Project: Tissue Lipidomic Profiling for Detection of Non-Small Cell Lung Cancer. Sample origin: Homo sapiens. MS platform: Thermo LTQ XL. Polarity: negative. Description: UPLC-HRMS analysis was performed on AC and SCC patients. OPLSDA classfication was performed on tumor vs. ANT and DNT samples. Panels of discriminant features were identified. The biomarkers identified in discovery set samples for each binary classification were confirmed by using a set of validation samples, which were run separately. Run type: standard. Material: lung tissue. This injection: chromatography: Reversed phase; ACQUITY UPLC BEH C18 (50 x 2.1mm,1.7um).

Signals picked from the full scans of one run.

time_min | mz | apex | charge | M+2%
8.69 | 221.0824 | 2.8e4 | - | -
8.69 | 396.1130 | 2.7e4 | - | -
8.69 | 187.0373 | 2.5e4 | - | -
8.69 | 143.0704 | 2.3e4 | - | -
8.69 | 189.0413 | 2.1e4 | - | -
8.69 | 326.8664 | 2.0e4 | - | -
8.69 | 198.0667 | 1.9e4 | - | -
8.69 | 125.0345 | 1.9e4 | - | -
8.69 | 259.0452 | 1.7e4 | - | -
8.71 | 118.0287 | 3.4e4 | - | -
8.71 | 219.0517 | 2.9e4 | - | -
8.71 | 102.9555 | 2.3e4 | - | -
8.71 | 182.9880 | 2.1e4 | - | -
8.71 | 342.1293 | 2.0e4 | - | -
8.73 | 184.0621 | 3.7e4 | - | -
8.73 | 828.5942 | 3.5e4 | - | -
8.73 | 151.0504 | 2.8e4 | - | -
8.73 | 225.0615 | 2.6e4 | - | -
8.73 | 211.8823 | 2.5e4 | - | -
8.73 | 266.0399 | 2.1e4 | - | -
8.75 | 742.5485 | 4.2e4 | - | -
8.75 | 175.0617 | 3.5e4 | - | -
8.75 | 150.0300 | 3.0e4 | - | -
8.75 | 290.0397 | 2.7e4 | - | -
8.75 | 227.0574 | 2.1e4 | - | -
8.75 | 112.0391 | 1.7e4 | - | -
8.77 | 221.0465 | 3.1e4 | - | -
8.77 | 809.6357 | 2.4e4 | - | -
8.77 | 341.0495 | 2.3e4 | - | -
8.77 | 167.9851 | 2.0e4 | - | -
8.77 | 139.0503 | 1.8e4 | - | -
8.79 | 204.0300 | 3.0e4 | - | -
8.79 | 191.0457 | 2.9e4 | - | -
8.79 | 308.0407 | 2.6e4 | - | -
8.79 | 515.0584 | 2.5e4 | - | -
8.79 | 213.0776 | 2.3e4 | - | -
8.79 | 178.9484 | 2.1e4 | - | -
8.81 | 112.9513 | 3.9e4 | - | -
8.81 | 279.0099 | 3.1e4 | - | -
8.81 | 124.9981 | 2.7e4 | - | -
8.81 | 201.0414 | 2.5e4 | - | -
8.81 | 205.0252 | 2.1e4 | - | -
8.81 | 186.1130 | 2.1e4 | - | -
8.81 | 222.0420 | 2.1e4 | - | -
8.81 | 144.0446 | 1.7e4 | - | -
8.83 | 179.9806 | 4.1e4 | - | -
8.83 | 205.9184 | 3.2e4 | - | -
8.83 | 252.0388 | 3.1e4 | - | -
8.83 | 309.1746 | 2.7e4 | - | -
8.83 | 353.2011 | 2.3e4 | - | -
8.83 | 245.9838 | 2.3e4 | - | -
8.83 | 198.0409 | 2.2e4 | - | -
8.85 | 353.9550 | 2.8e4 | - | -
8.85 | 323.0603 | 2.5e4 | - | -
8.85 | 343.1248 | 2.5e4 | - | -
8.85 | 280.9898 | 2.2e4 | - | -
8.85 | 196.0512 | 2.1e4 | - | -
8.85 | 297.0103 | 1.8e4 | - | -
8.87 | 163.0506 | 3.6e4 | - | -
8.87 | 254.0140 | 3.2e4 | - | -
8.87 | 117.0545 | 3.0e4 | - | -
8.87 | 215.0571 | 2.7e4 | - | -
8.87 | 160.0145 | 2.7e4 | - | -
8.87 | 381.0885 | 2.3e4 | - | -
8.87 | 218.0468 | 2.1e4 | - | -
8.87 | 258.9521 | 2.0e4 | - | -
8.89 | 193.0513 | 2.7e4 | - | -
8.89 | 100.9323 | 2.5e4 | - | -
8.89 | 606.1026 | 2.5e4 | - | -
8.89 | 269.2128 | 1.8e4 | - | -
8.89 | 213.0413 | 1.6e4 | - | -
8.91 | 363.0104 | 3.0e4 | - | -
8.91 | 161.8933 | 2.8e4 | - | -
8.91 | 169.0863 | 2.6e4 | - | -
8.91 | 153.0185 | 2.6e4 | - | -
8.91 | 409.0848 | 2.0e4 | - | -
8.93 | 143.0352 | 4.6e4 | - | -
8.93 | 173.0350 | 2.9e4 | - | -
8.93 | 168.0560 | 2.8e4 | - | -
8.93 | 201.0774 | 2.7e4 | - | -
8.93 | 205.0515 | 2.6e4 | - | -
8.93 | 253.0203 | 2.1e4 | - | -
8.95 | 289.0127 | 3.6e4 | - | -
8.95 | 110.0235 | 3.4e4 | - | -
8.95 | 224.9991 | 3.3e4 | - | -
8.95 | 326.8662 | 2.9e4 | - | -
8.95 | 505.0994 | 2.5e4 | - | -
8.95 | 245.0710 | 2.5e4 | - | -
8.95 | 181.0046 | 2.1e4 | - | -
8.95 | 159.9748 | 2.0e4 | - | -
8.97 | 827.5900 | 5.0e4 | - | -
8.97 | 362.9416 | 3.7e4 | - | -
8.97 | 483.0976 | 3.6e4 | - | -
8.97 | 974.9782 | 3.5e4 | - | -
8.97 | 152.0637 | 2.9e4 | - | -
8.97 | 360.9547 | 2.7e4 | - | -
8.97 | 212.0463 | 2.5e4 | - | -
8.97 | 170.0464 | 2.4e4 | - | -
8.97 | 124.0141 | 2.1e4 | - | -
8.97 | 134.0237 | 1.9e4 | - | -
8.99 | 143.0704 | 2.6e4 | - | -
8.99 | 259.0455 | 2.3e4 | - | -
8.99 | 196.9100 | 2.0e4 | - | -
9.01 | 219.0090 | 3.5e4 | - | -
9.01 | 202.0619 | 2.7e4 | - | -
9.01 | 321.0613 | 2.6e4 | - | -
9.01 | 310.1320 | 2.3e4 | - | -
9.03 | 262.9787 | 3.6e4 | - | -
9.03 | 134.0462 | 3.2e4 | - | -
9.03 | 222.8780 | 3.0e4 | - | -
9.03 | 453.0873 | 2.6e4 | - | -
9.03 | 299.0986 | 2.4e4 | - | -
9.03 | 217.0372 | 1.5e4 | - | -
9.05 | 211.0622 | 4.8e4 | - | -
9.05 | 367.2647 | 3.6e4 | - | -
9.05 | 345.0620 | 3.1e4 | - | -
9.05 | 471.9838 | 3.0e4 | - | -
9.05 | 129.0125 | 2.7e4 | - | -
9.05 | 150.0300 | 2.6e4 | - | -
9.05 | 440.8894 | 2.4e4 | - | -
9.05 | 198.9662 | 2.1e4 | - | -
9.05 | 396.1128 | 2.0e4 | - | -
9.05 | 237.0782 | 2.0e4 | - | -
9.05 | 155.0704 | 1.5e4 | - | -
9.07 | 168.0560 | 3.7e4 | - | -
9.07 | 607.0430 | 3.6e4 | - | -
9.07 | 200.0462 | 3.5e4 | - | -
9.07 | 524.0933 | 3.1e4 | - | -
9.07 | 545.0697 | 3.0e4 | - | -
9.07 | 187.8883 | 2.5e4 | - | -
9.07 | 372.9022 | 2.1e4 | - | -
9.07 | 158.0715 | 1.9e4 | - | -
9.09 | 135.9700 | 3.2e4 | - | -
9.09 | 199.8494 | 2.8e4 | - | -
9.09 | 148.0143 | 2.4e4 | - | -
9.09 | 193.0866 | 2.3e4 | - | -
9.09 | 333.9387 | 2.1e4 | - | -
9.09 | 223.0456 | 1.9e4 | - | -
9.11 | 164.8948 | 2.7e4 | - | -
9.11 | 325.9559 | 2.7e4 | - | -
9.11 | 683.1221 | 2.7e4 | - | -
9.11 | 258.9516 | 2.6e4 | - | -
9.11 | 515.0583 | 2.5e4 | - | -
9.12 | 251.0232 | 4.3e4 | - | -
9.12 | 204.0299 | 2.9e4 | - | -
9.12 | 379.1029 | 2.6e4 | - | -
9.12 | 683.2257 | 2.4e4 | - | -
9.12 | 190.0618 | 2.2e4 | - | -
9.12 | 298.9575 | 1.9e4 | - | -
9.14 | 143.0351 | 3.9e4 | - | -
9.14 | 232.9146 | 2.8e4 | - | -
9.14 | 201.1129 | 2.6e4 | - | -
9.14 | 286.9703 | 2.4e4 | - | -
9.16 | 218.9821 | 3.7e4 | - | -
9.16 | 159.0555 | 3.3e4 | - | -
9.16 | 437.0419 | 2.8e4 | - | -
9.16 | 221.0468 | 2.1e4 | - | -
9.18 | 353.9550 | 3.5e4 | - | -
9.18 | 271.2285 | 3.0e4 | - | -
9.18 | 255.0724 | 2.9e4 | - | -
9.18 | 728.5331 | 2.8e4 | - | -
9.18 | 514.8941 | 2.7e4 | - | -
9.18 | 707.1843 | 2.5e4 | - | -
9.18 | 202.9392 | 2.4e4 | - | -
9.18 | 647.0647 | 2.0e4 | - | -
9.20 | 307.1456 | 2.8e4 | - | -
9.20 | 213.0776 | 2.4e4 | - | -
9.20 | 127.0385 | 2.0e4 | - | -
9.22 | 442.9976 | 2.6e4 | - | -
9.22 | 189.8885 | 2.5e4 | - | -
9.22 | 225.0778 | 2.4e4 | - | -
9.22 | 216.9970 | 2.3e4 | - | -
9.22 | 259.9343 | 2.0e4 | - | -
9.22 | 387.0111 | 2.0e4 | - | -
9.22 | 206.0468 | 1.9e4 | - | -
9.24 | 143.0351 | 3.6e4 | - | -
9.24 | 124.0029 | 2.3e4 | - | -
9.24 | 373.1419 | 2.2e4 | - | -
9.26 | 147.0297 | 2.9e4 | - | -
9.28 | 194.0466 | 4.6e4 | - | -
9.28 | 302.8200 | 4.1e4 | - | -
9.28 | 220.0625 | 2.5e4 | - | -
9.28 | 323.0600 | 2.3e4 | - | -
9.28 | 795.5636 | 2.2e4 | - | -
9.30 | 136.0394 | 3.7e4 | - | -
9.30 | 108.0191 | 3.5e4 | - | -
9.30 | 262.9785 | 2.5e4 | - | -
9.30 | 135.0441 | 2.5e4 | - | -
9.30 | 176.0347 | 2.3e4 | - | -
9.30 | 291.0342 | 2.1e4 | - | -
9.30 | 381.0882 | 2.1e4 | - | -
9.30 | 306.9381 | 2.1e4 | - | -
9.32 | 204.0299 | 3.5e4 | - | -
9.32 | 179.9805 | 3.3e4 | - | -
9.32 | 169.0863 | 2.4e4 | - | -
9.32 | 168.0298 | 1.9e4 | - | -
9.34 | 327.0715 | 2.9e4 | - | -
9.34 | 211.8823 | 2.5e4 | - | -
9.34 | 266.0398 | 2.2e4 | - | -
9.34 | 175.0506 | 2.0e4 | - | -
9.36 | 216.0071 | 3.4e4 | - | -
9.36 | 221.8003 | 3.1e4 | - | -
9.36 | 171.1020 | 2.8e4 | - | -
9.36 | 226.9659 | 2.7e4 | - | -
9.36 | 249.0786 | 2.6e4 | - | -
9.36 | 205.9185 | 2.4e4 | - | -
9.36 | 241.0929 | 2.3e4 | - | -
9.38 | 161.0097 | 3.6e4 | - | -
9.38 | 234.1579 | 3.0e4 | - | -
9.38 | 158.8922 | 2.9e4 | - | -
9.38 | 232.0626 | 2.9e4 | - | -
9.38 | 102.9555 | 2.3e4 | - | -
9.38 | 127.0138 | 2.2e4 | - | -
9.40 | 181.0624 | 4.5e4 | - | -
9.40 | 116.0341 | 3.4e4 | - | -
9.40 | 210.0780 | 2.4e4 | - | -
9.40 | 170.0463 | 2.1e4 | - | -
9.42 | 252.0389 | 3.6e4 | - | -
9.42 | 294.1796 | 3.4e4 | - | -
9.42 | 212.9106 | 3.4e4 | - | -
9.42 | 167.9850 | 2.7e4 | - | -
9.42 | 130.0499 | 2.6e4 | - | -
9.42 | 134.0461 | 2.4e4 | - | -
9.42 | 308.0406 | 2.3e4 | - | -
9.42 | 437.0422 | 1.9e4 | - | -
9.42 | 182.9880 | 1.7e4 | - | -
9.44 | 236.1054 | 3.4e4 | - | -
9.44 | 185.0816 | 3.3e4 | - | -
9.44 | 134.0237 | 2.8e4 | - | -
9.44 | 148.0143 | 2.1e4 | - | -
9.44 | 278.0934 | 2.0e4 | - | -
9.44 | 190.9980 | 1.6e4 | - | -
9.46 | 471.9840 | 4.3e4 | - | -
9.46 | 539.0555 | 3.2e4 | - | -
9.46 | 515.0580 | 2.9e4 | - | -
9.46 | 259.9341 | 2.7e4 | - | -
9.46 | 225.7956 | 2.3e4 | - | -
9.46 | 256.9620 | 2.2e4 | - | -
9.46 | 250.9650 | 2.2e4 | - | -
9.46 | 216.9971 | 1.9e4 | - | -
9.48 | 235.0626 | 4.0e4 | - | -
9.48 | 159.0192 | 3.4e4 | - | -
9.48 | 166.0403 | 3.0e4 | - | -
9.48 | 187.0372 | 2.5e4 | - | -
9.50 | 648.9152 | 3.9e4 | - | -
9.50 | 222.8780 | 3.2e4 | - | -
9.50 | 828.5940 | 2.9e4 | - | -
9.50 | 362.9414 | 2.8e4 | - | -
9.50 | 415.1101 | 2.7e4 | - | -
9.50 | 142.0500 | 2.2e4 | - | -
9.50 | 222.0780 | 2.2e4 | - | -
9.50 | 221.1545 | 2.2e4 | - | -
9.50 | 175.0143 | 2.1e4 | - | -
9.52 | 145.0509 | 5.4e4 | - | -
9.52 | 187.8882 | 3.6e4 | - | -
9.52 | 548.1503 | 3.6e4 | - | -
9.52 | 187.0255 | 3.3e4 | - | -
9.52 | 700.9091 | 3.0e4 | - | -
9.52 | 201.1128 | 2.7e4 | - | -
9.54 | 280.9973 | 3.1e4 | - | -
9.54 | 186.1131 | 3.1e4 | - | -
9.54 | 235.9260 | 3.0e4 | - | -
9.54 | 607.0428 | 2.9e4 | - | -
9.54 | 345.0620 | 2.8e4 | - | -
9.54 | 606.1014 | 2.8e4 | - | -
9.54 | 169.0863 | 2.7e4 | - | -
9.54 | 302.8198 | 2.7e4 | - | -
9.54 | 333.9387 | 2.3e4 | - | -
9.54 | 179.9806 | 2.2e4 | - | -
9.54 | 213.0777 | 2.2e4 | - | -
9.54 | 182.9207 | 2.1e4 | - | -
9.54 | 198.0779 | 2.1e4 | - | -
9.54 | 396.1127 | 2.0e4 | - | -
9.56 | 255.0724 | 2.8e4 | - | -
9.56 | 185.9682 | 2.8e4 | - | -
9.56 | 198.0409 | 2.6e4 | - | -
9.56 | 221.0819 | 2.5e4 | - | -
9.56 | 295.9661 | 2.3e4 | - | -
9.56 | 138.8590 | 2.3e4 | - | -
9.56 | 357.9533 | 2.3e4 | - | -
9.58 | 161.8932 | 3.4e4 | - | -
9.58 | 439.0768 | 2.7e4 | - | -
9.58 | 225.0413 | 2.3e4 | - | -
9.60 | 152.0637 | 3.0e4 | - | -
9.60 | 307.0668 | 2.9e4 | - | -
9.60 | 545.0690 | 2.8e4 | - | -
9.60 | 183.0042 | 2.7e4 | - | -
9.60 | 117.0545 | 2.6e4 | - | -
9.60 | 257.9546 | 1.8e4 | - | -
9.61 | 143.0350 | 4.7e4 | - | -
9.61 | 341.0495 | 3.0e4 | - | -
9.61 | 148.0143 | 2.8e4 | - | -
9.61 | 127.0384 | 2.5e4 | - | -
9.61 | 298.9577 | 2.5e4 | - | -
9.61 | 120.0443 | 2.2e4 | - | -
9.61 | 195.0504 | 2.0e4 | - | -
9.61 | 306.9379 | 2.0e4 | - | -
9.61 | 165.0298 | 1.9e4 | - | -
9.63 | 189.0411 | 2.7e4 | - | -
9.63 | 166.9235 | 1.8e4 | - | -
9.65 | 579.0769 | 4.4e4 | - | -
9.65 | 323.0600 | 4.1e4 | - | -
9.65 | 591.0775 | 3.3e4 | - | -
9.65 | 163.0393 | 3.2e4 | - | -
9.65 | 253.0201 | 2.7e4 | - | -
9.65 | 363.0102 | 2.3e4 | - | -
9.65 | 123.0553 | 2.1e4 | - | -
9.67 | 159.9748 | 2.1e4 | - | -
9.69 | 111.0188 | 3.5e4 | - | -
9.69 | 176.0346 | 2.2e4 | - | -
9.69 | 294.9527 | 1.9e4 | - | -
9.71 | 143.0352 | 4.8e4 | - | -
9.71 | 201.0413 | 2.7e4 | - | -
9.71 | 154.0402 | 2.4e4 | - | -
9.71 | 262.9786 | 2.3e4 | - | -
9.71 | 187.0507 | 1.7e4 | - | -
9.71 | 219.9839 | 1.7e4 | - | -
9.73 | 166.0138 | 3.4e4 | - | -
9.73 | 173.0350 | 3.1e4 | - | -
9.73 | 325.9559 | 2.7e4 | - | -
9.73 | 225.0614 | 2.7e4 | - | -
9.73 | 187.0144 | 2.7e4 | - | -
9.73 | 224.0572 | 2.6e4 | - | -
9.73 | 124.9981 | 2.6e4 | - | -
9.73 | 286.9705 | 2.3e4 | - | -
9.73 | 331.0664 | 2.3e4 | - | -
9.75 | 178.9931 | 3.7e4 | - | -
9.75 | 372.9020 | 2.9e4 | - | -
9.75 | 219.0516 | 2.8e4 | - | -
9.75 | 250.9648 | 2.5e4 | - | -
9.77 | 216.9970 | 3.6e4 | - | -
9.77 | 360.9544 | 3.2e4 | - | -
9.77 | 307.1456 | 2.8e4 | - | -
9.77 | 808.9926 | 2.2e4 | - | -
9.79 | 131.0354 | 5.8e4 | - | -
9.79 | 188.0459 | 4.9e4 | - | -
9.79 | 151.0391 | 3.7e4 | - | -
9.79 | 707.1838 | 3.5e4 | - | -
9.79 | 168.0560 | 2.7e4 | - | -
9.79 | 290.0399 | 2.4e4 | - | -
9.79 | 220.0627 | 2.2e4 | - | -
9.79 | 153.0184 | 2.1e4 | - | -
9.79 | 205.0251 | 2.1e4 | - | -
9.79 | 384.9948 | 1.8e4 | - | -
9.79 | 248.9717 | 1.8e4 | - | -
9.81 | 143.0347 | 3.7e4 | - | -
9.81 | 226.0369 | 2.8e4 | - | -
9.81 | 134.8936 | 2.7e4 | - | -
9.81 | 483.0977 | 2.1e4 | - | -
9.81 | 377.9116 | 2.0e4 | - | -
9.81 | 178.0615 | 1.6e4 | - | -
9.83 | 421.0158 | 4.2e4 | - | -
9.83 | 213.0414 | 3.0e4 | - | -
9.83 | 289.0127 | 2.9e4 | - | -
9.83 | 185.0817 | 2.7e4 | - | -
9.83 | 223.0455 | 2.7e4 | - | -
9.83 | 302.8202 | 2.6e4 | - | -
9.83 | 337.2062 | 2.5e4 | - | -
9.83 | 227.0572 | 2.4e4 | - | -
9.85 | 184.8891 | 3.3e4 | - | -
9.85 | 158.8923 | 2.8e4 | - | -
9.85 | 208.0624 | 2.5e4 | - | -
9.85 | 273.0608 | 2.2e4 | - | -
9.85 | 181.0043 | 2.0e4 | - | -
9.85 | 244.9675 | 2.0e4 | - | -
9.87 | 308.0405 | 3.6e4 | - | -
9.87 | 254.0140 | 2.4e4 | - | -
9.87 | 252.0388 | 2.3e4 | - | -
9.87 | 199.8495 | 2.3e4 | - | -
9.87 | 181.1382 | 2.2e4 | - | -
9.87 | 175.0505 | 2.1e4 | - | -
9.87 | 415.1099 | 2.1e4 | - | -
9.89 | 193.0513 | 3.1e4 | - | -
9.89 | 130.9914 | 2.8e4 | - | -
9.89 | 135.9699 | 2.4e4 | - | -
9.89 | 808.6315 | 1.7e4 | - | -
9.91 | 145.0502 | 5.3e4 | - | -
9.91 | 279.0100 | 3.2e4 | - | -
9.91 | 505.0992 | 2.7e4 | - | -
9.91 | 206.0715 | 2.3e4 | - | -
9.91 | 297.0101 | 2.2e4 | - | -
9.93 | 435.0763 | 3.8e4 | - | -
9.93 | 324.8691 | 3.6e4 | - | -
9.93 | 974.9778 | 3.0e4 | - | -
9.93 | 134.0461 | 2.9e4 | - | -
9.93 | 160.0144 | 2.9e4 | - | -
9.93 | 396.1128 | 2.7e4 | - | -
9.93 | 212.0462 | 2.2e4 | - | -
9.93 | 210.0780 | 2.2e4 | - | -
9.93 | 178.9484 | 2.2e4 | - | -
9.93 | 241.0931 | 1.7e4 | - | -
9.95 | 507.1118 | 2.7e4 | - | -
9.95 | 134.0237 | 2.3e4 | - | -
9.95 | 213.0776 | 1.8e4 | - | -
9.95 | 179.0345 | 1.7e4 | - | -
9.97 | 163.0506 | 3.7e4 | - | -
9.97 | 102.9555 | 2.2e4 | - | -
9.97 | 170.0716 | 2.0e4 | - | -
9.97 | 198.0409 | 1.8e4 | - | -
9.99 | 157.0399 | 3.5e4 | - | -
